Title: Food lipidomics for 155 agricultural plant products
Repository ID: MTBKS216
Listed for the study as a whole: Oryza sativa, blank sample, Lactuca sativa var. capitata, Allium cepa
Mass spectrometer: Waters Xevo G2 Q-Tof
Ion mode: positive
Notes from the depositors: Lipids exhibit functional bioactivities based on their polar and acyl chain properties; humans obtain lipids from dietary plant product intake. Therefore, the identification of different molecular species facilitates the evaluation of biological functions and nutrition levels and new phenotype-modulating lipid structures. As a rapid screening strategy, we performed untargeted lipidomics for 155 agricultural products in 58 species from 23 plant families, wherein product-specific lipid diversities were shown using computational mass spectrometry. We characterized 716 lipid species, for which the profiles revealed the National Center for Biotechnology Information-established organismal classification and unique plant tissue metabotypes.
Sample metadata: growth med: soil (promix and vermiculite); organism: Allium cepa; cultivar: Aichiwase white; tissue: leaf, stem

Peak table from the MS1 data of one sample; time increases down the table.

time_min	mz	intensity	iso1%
0.05	190.960	1.1e3	-
0.06	129.100	4.6e2	-
0.06	182.989	3.9e2	-
0.07	169.084	3.2e2	-
0.07	190.964	3.0e2	-
0.11	170.132	4.0e2	-
0.11	171.150	3.6e2	-
0.11	149.021	5.0e2	-
0.12	188.960	6.3e2	-
0.13	155.973	6.5e2	-
0.15	182.987	2.8e2	-
0.16	147.927	4.8e2	-
0.16	391.283	4.1e2	-
0.16	103.953	2.8e2	-
0.18	155.977	2.8e2	-
0.18	149.933	8.5e2	-
0.19	149.929	6.4e2	-
0.20	170.131	3.8e2	-
0.21	190.963	5.7e2	-
0.21	146.984	4.2e2	-
0.21	129.100	2.8e2	-
0.22	170.127	3.9e2	-
0.22	149.025	2.8e2	-
0.22	155.974	4.5e2	-
0.23	589.250	6.4e2	-
0.23	532.226	5.5e2	-
0.24	927.439	1.6e3	-
0.24	425.095	5.2e2	-
0.24	277.071	4.5e2	-
0.24	427.170	1.4e3	-
0.24	611.154	9.5e2	-
0.24	369.096	8.5e2	-
0.24	203.112	6.6e2	-
0.24	449.107	6.6e2	-
0.24	928.430	6.4e2	-
0.24	165.049	5.1e2	-
0.24	902.482	3.8e2	-
0.24	151.076	9.1e2	-
0.24	180.085	4.7e2	-
0.25	235.154	1.5e3	-
